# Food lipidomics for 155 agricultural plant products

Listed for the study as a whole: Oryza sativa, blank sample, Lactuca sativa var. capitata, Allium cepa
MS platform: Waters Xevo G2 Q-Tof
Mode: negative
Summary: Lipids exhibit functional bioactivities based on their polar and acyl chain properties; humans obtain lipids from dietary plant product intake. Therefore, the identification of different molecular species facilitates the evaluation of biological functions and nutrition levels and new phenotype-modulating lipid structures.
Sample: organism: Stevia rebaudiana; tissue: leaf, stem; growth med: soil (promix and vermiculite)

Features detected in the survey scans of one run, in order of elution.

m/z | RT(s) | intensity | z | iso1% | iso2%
197.805 | 3 | 4.8e2 | - | - | -
166.914 | 3 | 1.6e2 | - | - | -
322.716 | 4 | 1.9e2 | - | - | -
261.895 | 4 | 1.8e2 | - | - | -
206.977 | 4 | 2.8e2 | - | - | -
125.873 | 5 | 3.3e2 | - | - | -
162.842 | 5 | 2.3e2 | - | - | -
189.857 | 5 | 1.7e2 | - | - | -
134.869 | 5 | 3.6e2 | - | - | -
210.950 | 6 | 6.4e2 | - | - | -
322.722 | 6 | 2.6e2 | - | - | -
137.007 | 6 | 1.6e2 | - | - | -
178.979 | 6 | 3.7e2 | - | - | -
132.867 | 7 | 4.9e2 | - | - | -
144.888 | 7 | 1.6e2 | - | - | -
295.045 | 7 | 3.3e2 | - | - | -
141.869 | 7 | 2.0e2 | - | - | -
305.933 | 7 | 3.7e2 | - | - | -
187.863 | 7 | 3.6e2 | - | - | -
100.936 | 7 | 1.9e2 | - | - | -
322.715 | 8 | 2.8e2 | - | - | -
206.975 | 8 | 2.6e2 | - | - | -
137.012 | 9 | 2.3e2 | - | - | -
189.862 | 9 | 2.2e2 | - | - | -
276.747 | 9 | 1.9e2 | - | - | -
106.043 | 9 | 2.9e2 | - | - | -
259.817 | 9 | 1.9e2 | - | - | -
206.970 | 10 | 3.0e2 | - | - | -
257.820 | 10 | 2.7e2 | - | - | -
221.842 | 10 | 4.6e2 | - | - | -
187.861 | 10 | 2.7e2 | - | - | -
127.868 | 10 | 1.5e2 | - | - | -
219.845 | 11 | 7.5e2 | - | - | -
134.871 | 11 | 2.2e2 | - | - | -
223.838 | 11 | 1.9e2 | - | - | -
298.998 | 11 | 1.9e2 | - | - | -
180.928 | 11 | 1.6e2 | - | - | -
180.842 | 11 | 5.5e2 | - | - | -
253.003 | 11 | 3.9e2 | - | - | -
134.866 | 11 | 4.2e2 | - | - | -
199.807 | 11 | 3.1e2 | - | - | -
142.885 | 11 | 2.0e2 | - | - | -
255.826 | 11 | 1.7e2 | - | - | -
134.990 | 12 | 2.4e2 | - | - | -
315.052 | 12 | 1.5e2 | - | - | -
221.846 | 12 | 4.2e2 | - | - | -
210.953 | 13 | 4.8e2 | - | - | -
320.718 | 13 | 2.7e2 | - | - | -
137.005 | 13 | 1.6e2 | - | - | -
180.923 | 14 | 4.4e2 | - | - | -
129.977 | 14 | 5.2e2 | - | - | -
564.148 | 14 | 2.7e2 | - | - | -
539.254 | 15 | 5.3e2 | - | - | -
161.046 | 15 | 1.7e2 | - | - | -
613.128 | 16 | 6.6e2 | - | - | -
605.118 | 16 | 6.0e2 | - | - | -
114.992 | 16 | 4.4e2 | - | - | -
469.228 | 20 | 6.3e2 | - | - | -
513.110 | 20 | 5.3e2 | - | - | -
344.247 | 20 | 5.0e2 | - | - | -
403.069 | 20 | 3.0e2 | - | - | -
437.143 | 22 | 6.0e2 | - | - | -
842.346 | 22 | 4.9e2 | - | - | -
132.869 | 26 | 3.5e2 | - | - | -
293.143 | 27 | 3.4e2 | - | - | -
180.842 | 28 | 6.6e2 | - | - | -
206.974 | 28 | 3.2e2 | - | - | -
351.073 | 28 | 2.1e2 | - | - | -
213.146 | 28 | 6.2e2 | - | - | -
841.357 | 28 | 4.9e2 | - | - | -
354.092 | 28 | 3.0e2 | - | - | -
144.883 | 28 | 2.0e2 | - | - | -
823.355 | 29 | 4.1e2 | - | - | -
320.719 | 29 | 2.2e2 | - | - | -
182.839 | 29 | 1.8e2 | - | - | -
679.301 | 29 | 6.4e2 | - | - | -
727.333 | 29 | 2.6e2 | - | - | -
850.367 | 29 | 2.8e2 | - | - | -
667.332 | 29 | 2.3e2 | - | - | -
657.318 | 29 | 1.9e2 | - | - | -
510.097 | 29 | 4.8e2 | - | - | -
497.263 | 29 | 4.6e2 | - | - | -
671.452 | 29 | 2.9e2 | - | - | -
774.370 | 29 | 2.8e2 | - | - | -
203.107 | 30 | 7.1e2 | - | - | -
206.976 | 30 | 3.4e2 | - | - | -
642.324 | 30 | 7.4e2 | - | - | -
785.363 | 30 | 6.7e2 | - | - | -
210.950 | 30 | 6.4e2 | - | - | -
178.981 | 30 | 2.5e2 | - | - | -
788.374 | 30 | 3.1e2 | - | - | -
833.373 | 30 | 2.7e2 | - | - | -
184.951 | 30 | 2.4e2 | - | - | -
434.073 | 30 | 1.8e2 | - | - | -
832.386 | 30 | 1.7e2 | - | - | -
191.060 | 30 | 7.3e2 | - | - | -
773.366 | 30 | 2.3e2 | - | - | -
831.361 | 31 | 5.8e2 | - | - | -
679.287 | 31 | 4.0e2 | - | - | -
739.284 | 31 | 2.5e2 | - | - | -
705.321 | 31 | 2.1e2 | - | - | -
832.386 | 31 | 1.7e2 | - | - | -
613.087 | 31 | 2.3e2 | - | - | -
515.115 | 31 | 7.2e2 | - | - | -
786.355 | 31 | 4.8e2 | - | - | -
787.390 | 31 | 3.9e2 | - | - | -
433.076 | 31 | 7.4e2 | - | - | -
771.189 | 31 | 4.0e2 | - | - | -
611.308 | 32 | 2.3e2 | - | - | -
771.172 | 32 | 4.0e2 | - | - | -
325.166 | 32 | 2.0e2 | - | - | -
821.340 | 32 | 5.2e2 | - | - | -
804.379 | 32 | 2.5e2 | - | - | -
671.463 | 32 | 2.5e2 | - | - | -
822.322 | 32 | 2.2e2 | - | - | -
281.144 | 32 | 6.6e2 | - | - | -
771.421 | 32 | 4.6e2 | - | - | -
513.103 | 32 | 4.5e2 | - | - | -
947.416 | 32 | 3.3e2 | - | - | -
657.297 | 32 | 1.6e2 | - | - | -
210.955 | 33 | 5.7e2 | - | - | -
109.039 | 33 | 4.0e2 | - | - | -
322.718 | 33 | 2.8e2 | - | - | -
755.429 | 34 | 4.6e2 | - | - | -
620.374 | 34 | 2.8e2 | - | - | -
513.094 | 34 | 2.2e2 | - | - | -
206.976 | 34 | 4.9e2 | - | - | -
510.096 | 34 | 2.9e2 | - | - | -
799.421 | 34 | 1.8e2 | - | - | -
296.159 | 34 | 5.2e2 | - | - | -
203.110 | 34 | 4.0e2 | - | - | -
848.352 | 34 | 2.8e2 | - | - | -
767.350 | 35 | 2.5e2 | - | - | -
433.081 | 35 | 7.1e2 | - | - | -
771.177 | 35 | 3.0e2 | - | - | -
791.410 | 35 | 2.0e2 | - | - | -
449.092 | 35 | 3.4e2 | - | - | -
132.866 | 35 | 2.9e2 | - | - | -
420.019 | 35 | 3.0e2 | - | - | -
341.053 | 36 | 4.0e2 | - | - | -
178.974 | 36 | 2.9e2 | - | - | -
642.331 | 36 | 2.9e2 | - | - | -
816.410 | 36 | 1.6e2 | - | - | -
807.402 | 36 | 2.6e2 | - | - | -
754.394 | 36 | 2.0e2 | - | - | -
136.864 | 36 | 1.8e2 | - | - | -
137.016 | 37 | 2.3e2 | - | - | -
422.026 | 37 | 2.0e2 | - | - | -
771.421 | 37 | 3.8e2 | - | - | -
339.177 | 37 | 2.5e2 | - | - | -
800.422 | 37 | 2.1e2 | - | - | -
296.162 | 37 | 6.1e2 | - | - | -
789.382 | 37 | 2.7e2 | - | - | -
769.401 | 37 | 2.5e2 | - | - | -
322.718 | 37 | 1.9e2 | - | - | -
210.950 | 37 | 7.0e2 | - | - | -
525.267 | 37 | 4.7e2 | - | - | -
182.838 | 37 | 1.6e2 | - | - | -
123.055 | 38 | 3.1e2 | - | - | -
434.076 | 38 | 1.6e2 | - | - | -
309.167 | 38 | 4.3e2 | - | - | -
791.391 | 38 | 2.7e2 | - | - | -
355.091 | 38 | 2.1e2 | - | - | -
515.118 | 38 | 6.5e2 | - | - | -
463.092 | 38 | 4.0e2 | - | - | -
174.952 | 38 | 1.8e2 | - | - | -
513.105 | 38 | 2.3e2 | - | - | -
510.098 | 39 | 2.8e2 | - | - | -
809.396 | 39 | 1.6e2 | - | - | -
109.040 | 39 | 5.8e2 | - | - | -
221.845 | 39 | 3.7e2 | - | - | -
422.015 | 39 | 2.6e2 | - | - | -
671.461 | 39 | 2.0e2 | - | - | -
754.420 | 39 | 1.8e2 | - | - | -
219.848 | 39 | 4.5e2 | - | - | -
399.236 | 39 | 2.4e2 | - | - | -
132.867 | 40 | 3.6e2 | - | - | -
351.070 | 40 | 3.1e2 | - | - | -
320.720 | 40 | 2.3e2 | - | - | -
158.975 | 40 | 2.1e2 | - | - | -
420.022 | 40 | 4.8e2 | - | - | -
137.010 | 40 | 3.6e2 | - | - | -
339.186 | 40 | 2.5e2 | - | - | -
513.113 | 40 | 2.3e2 | - | - | -
609.160 | 40 | 2.9e2 | - | - | -
771.179 | 40 | 2.5e2 | - | - | -
353.093 | 41 | 5.5e2 | - | - | -
799.422 | 41 | 3.5e2 | - | - | -
134.987 | 41 | 2.5e2 | - | - | -
513.098 | 41 | 2.2e2 | - | - | -
197.809 | 41 | 2.0e2 | - | - | -
102.945 | 41 | 1.5e2 | - | - | -
134.867 | 41 | 3.3e2 | - | - | -
609.148 | 41 | 1.9e2 | - | - | -
816.410 | 41 | 1.7e2 | - | - | -
381.236 | 41 | 2.6e2 | - | - | -
221.842 | 42 | 3.9e2 | - | - | -
835.409 | 42 | 2.7e2 | - | - | -
257.820 | 42 | 2.1e2 | - | - | -
525.282 | 42 | 4.3e2 | - | - | -
463.093 | 42 | 2.6e2 | - | - | -
191.061 | 42 | 1.8e2 | - | - | -
381.228 | 42 | 5.1e2 | - | - | -
769.386 | 42 | 4.3e2 | - | - | -
751.394 | 42 | 2.6e2 | 1 | 46 | -
256.956 | 42 | 1.6e2 | - | - | -
134.864 | 42 | 2.8e2 | - | - | -
753.411 | 43 | 5.0e2 | - | - | -
513.104 | 43 | 3.3e2 | - | - | -
255.822 | 43 | 3.3e2 | - | - | -
160.843 | 43 | 3.2e2 | - | - | -
221.158 | 43 | 2.2e2 | - | - | -
351.069 | 43 | 2.0e2 | - | - | -
525.268 | 43 | 3.8e2 | - | - | -
144.877 | 43 | 2.0e2 | - | - | -
120.059 | 43 | 1.8e2 | - | - | -
341.052 | 44 | 2.4e2 | - | - | -
257.823 | 44 | 2.0e2 | - | - | -
797.386 | 44 | 1.6e2 | - | - | -
353.091 | 44 | 5.5e2 | - | - | -
219.846 | 44 | 5.2e2 | - | - | -
206.976 | 44 | 3.4e2 | - | - | -
479.267 | 44 | 1.7e2 | - | - | -
815.406 | 44 | 2.2e2 | - | - | -
320.720 | 44 | 2.8e2 | - | - | -
751.399 | 44 | 2.3e2 | - | - | -
418.044 | 44 | 1.8e2 | - | - | -
136.864 | 44 | 1.5e2 | - | - | -
799.405 | 45 | 5.8e2 | - | - | -
210.953 | 45 | 4.8e2 | - | - | -
236.106 | 45 | 3.7e2 | - | - | -
335.223 | 45 | 2.1e2 | - | - | -
448.101 | 45 | 4.0e2 | - | - | -
221.156 | 45 | 2.1e2 | - | - | -
515.120 | 45 | 6.0e2 | 1 | 30 | -
178.977 | 45 | 3.8e2 | - | - | -
252.994 | 45 | 4.9e2 | - | - | -
134.867 | 45 | 3.0e2 | - | - | -
322.713 | 45 | 2.9e2 | - | - | -
771.173 | 46 | 2.8e2 | - | - | -
322.721 | 46 | 2.6e2 | - | - | -
219.845 | 46 | 3.4e2 | - | - | -
109.042 | 46 | 6.4e2 | - | - | -
385.253 | 46 | 4.7e2 | - | - | -
197.806 | 46 | 1.5e2 | - | - | -
221.843 | 46 | 4.7e2 | - | - | -
123.056 | 46 | 2.6e2 | - | - | -
137.007 | 46 | 1.9e2 | - | - | -
142.884 | 46 | 1.8e2 | - | - | -
134.864 | 47 | 5.2e2 | - | - | -
210.953 | 47 | 5.8e2 | - | - | -
100.934 | 47 | 4.9e2 | - | - | -
374.222 | 47 | 3.8e2 | - | - | -
751.395 | 47 | 2.1e2 | - | - | -
375.208 | 47 | 6.3e2 | - | - | -
434.036 | 47 | 2.1e2 | - | - | -
375.218 | 48 | 4.0e2 | - | - | -
132.867 | 48 | 2.2e2 | - | - | -
255.826 | 48 | 2.0e2 | - | - | -
465.090 | 48 | 2.0e2 | - | - | -
144.882 | 48 | 1.8e2 | - | - | -
771.432 | 48 | 1.7e2 | - | - | -
124.050 | 48 | 1.6e2 | - | - | -
511.078 | 48 | 1.6e2 | - | - | -
160.843 | 48 | 1.6e2 | - | - | -
433.076 | 48 | 3.6e2 | - | - | -
351.071 | 48 | 2.5e2 | - | - | -
178.980 | 48 | 3.4e2 | - | - | -
741.391 | 48 | 2.4e2 | - | - | -
195.815 | 48 | 2.0e2 | - | - | -
500.074 | 48 | 1.5e2 | - | - | -
206.974 | 49 | 4.0e2 | - | - | -
311.225 | 49 | 2.7e2 | - | - | -
162.841 | 49 | 2.2e2 | - | - | -
671.462 | 49 | 1.8e2 | - | - | -
180.838 | 49 | 5.9e2 | - | - | -
136.051 | 49 | 3.5e2 | - | - | -
134.868 | 49 | 2.0e2 | - | - | -
453.200 | 49 | 2.6e2 | - | - | -
256.963 | 49 | 2.2e2 | - | - | -
221.839 | 49 | 3.3e2 | - | - | -
400.240 | 49 | 2.4e2 | - | - | -
169.879 | 49 | 1.6e2 | - | - | -
797.384 | 50 | 3.1e2 | - | - | -
787.378 | 50 | 1.8e2 | - | - | -
463.106 | 50 | 3.6e2 | - | - | -
187.865 | 50 | 1.7e2 | - | - | -
310.179 | 50 | 5.5e2 | - | - | -
158.977 | 50 | 4.3e2 | - | - | -
359.087 | 51 | 2.9e2 | - | - | -
771.173 | 51 | 2.3e2 | - | - | -
276.746 | 51 | 2.0e2 | - | - | -
123.055 | 51 | 1.8e2 | - | - | -
291.193 | 51 | 2.1e2 | - | - | -
197.810 | 51 | 2.0e2 | - | - | -
374.215 | 51 | 3.0e2 | - | - | -
219.843 | 52 | 4.5e2 | - | - | -
433.077 | 52 | 2.7e2 | - | - | -
321.204 | 52 | 2.6e2 | - | - | -
134.866 | 52 | 3.8e2 | - | - | -
448.094 | 52 | 3.0e2 | - | - | -
191.056 | 52 | 2.6e2 | - | - | -
180.843 | 52 | 7.0e2 | - | - | -
169.881 | 52 | 2.9e2 | - | - | -
320.721 | 52 | 2.4e2 | - | - | -
322.720 | 53 | 2.2e2 | - | - | -
132.871 | 53 | 1.8e2 | - | - | -
197.806 | 53 | 3.6e2 | - | - | -
210.948 | 53 | 5.9e2 | - | - | -
206.974 | 53 | 3.5e2 | - | - | -
462.097 | 53 | 2.7e2 | - | - | -
351.077 | 53 | 2.3e2 | - | - | -
336.227 | 53 | 5.8e2 | - | - | -
160.843 | 53 | 1.7e2 | - | - | -
754.422 | 54 | 2.2e2 | - | - | -
219.848 | 54 | 5.8e2 | - | - | -
365.240 | 54 | 4.2e2 | - | - | -
221.841 | 54 | 3.5e2 | - | - | -
484.086 | 54 | 2.1e2 | - | - | -
753.410 | 54 | 2.5e2 | - | - | -
368.253 | 54 | 2.1e2 | - | - | -
100.936 | 55 | 5.4e2 | - | - | -
160.839 | 55 | 2.4e2 | - | - | -
257.817 | 55 | 2.2e2 | - | - | -
353.199 | 55 | 1.7e2 | - | - | -
504.118 | 55 | 1.6e2 | - | - | -
330.183 | 55 | 2.3e2 | - | - | -
191.055 | 55 | 2.3e2 | - | - | -
321.206 | 55 | 3.4e2 | - | - | -
448.101 | 55 | 3.3e2 | - | - | -
755.429 | 55 | 2.7e2 | - | - | -
771.420 | 55 | 2.0e2 | - | - | -
495.266 | 55 | 1.9e2 | - | - | -
295.044 | 55 | 1.6e2 | - | - | -
265.147 | 56 | 3.6e2 | - | - | -
197.805 | 56 | 2.3e2 | - | - | -
771.197 | 56 | 2.3e2 | - | - | -
256.954 | 56 | 2.2e2 | - | - | -
182.839 | 57 | 2.0e2 | - | - | -
337.230 | 57 | 1.8e2 | - | - | -
693.457 | 57 | 1.6e2 | - | - | -
260.929 | 57 | 1.6e2 | - | - | -
515.126 | 57 | 4.2e2 | - | - | -
448.096 | 57 | 2.4e2 | - | - | -
182.953 | 58 | 1.7e2 | - | - | -
189.860 | 58 | 1.6e2 | - | - | -
180.842 | 58 | 6.4e2 | - | - | -
351.072 | 58 | 3.9e2 | - | - | -
265.146 | 58 | 4.0e2 | - | - | -
353.088 | 58 | 3.3e2 | - | - | -
286.190 | 58 | 2.2e2 | - | - | -
239.071 | 58 | 2.1e2 | - | - | -
160.841 | 58 | 2.1e2 | - | - | -
253.000 | 59 | 3.0e2 | - | - | -
755.431 | 59 | 1.7e2 | - | - | -
365.226 | 59 | 5.8e2 | - | - | -
671.467 | 59 | 5.7e2 | - | - | -
195.807 | 59 | 4.7e2 | - | - | -
158.974 | 59 | 4.4e2 | - | - | -
753.414 | 59 | 2.1e2 | - | - | -
109.040 | 59 | 6.1e2 | - | - | -
178.973 | 59 | 2.6e2 | - | - | -
162.837 | 59 | 2.0e2 | - | - | -
426.255 | 59 | 1.9e2 | - | - | -
515.115 | 60 | 3.3e2 | - | - | -
311.219 | 60 | 1.8e2 | - | - | -
206.969 | 60 | 4.1e2 | - | - | -
367.253 | 60 | 4.2e2 | - | - | -
513.306 | 61 | 3.6e2 | - | - | -
285.188 | 61 | 3.9e2 | - | - | -
695.467 | 61 | 2.1e2 | - | - | -
137.009 | 61 | 2.0e2 | - | - | -
514.092 | 61 | 1.7e2 | - | - | -
433.080 | 61 | 1.7e2 | - | - | -
199.804 | 61 | 1.5e2 | - | - | -
252.992 | 61 | 4.3e2 | - | - | -
100.933 | 61 | 3.9e2 | - | - | -
162.840 | 61 | 3.6e2 | - | - | -
255.822 | 61 | 2.2e2 | - | - | -
335.225 | 61 | 2.1e2 | - | - | -
261.890 | 62 | 6.4e2 | - | - | -
447.097 | 62 | 5.9e2 | - | - | -
322.708 | 62 | 3.7e2 | - | - | -
257.819 | 62 | 2.7e2 | - | - | -
109.043 | 62 | 2.9e2 | - | - | -
206.971 | 62 | 2.5e2 | - | - | -
136.050 | 62 | 1.8e2 | - | - | -
771.181 | 63 | 2.0e2 | - | - | -
210.950 | 63 | 5.0e2 | - | - | -
178.976 | 64 | 2.0e2 | - | - | -
100.934 | 65 | 5.4e2 | - | - | -
513.104 | 65 | 2.4e2 | - | - | -
259.817 | 65 | 2.4e2 | - | - | -
360.270 | 65 | 1.9e2 | - | - | -
324.716 | 65 | 2.0e2 | - | - | -
261.886 | 65 | 1.9e2 | - | - | -
341.051 | 65 | 2.2e2 | - | - | -
693.458 | 65 | 1.9e2 | - | - | -
351.075 | 65 | 1.5e2 | - | - | -
329.178 | 66 | 2.1e2 | - | - | -
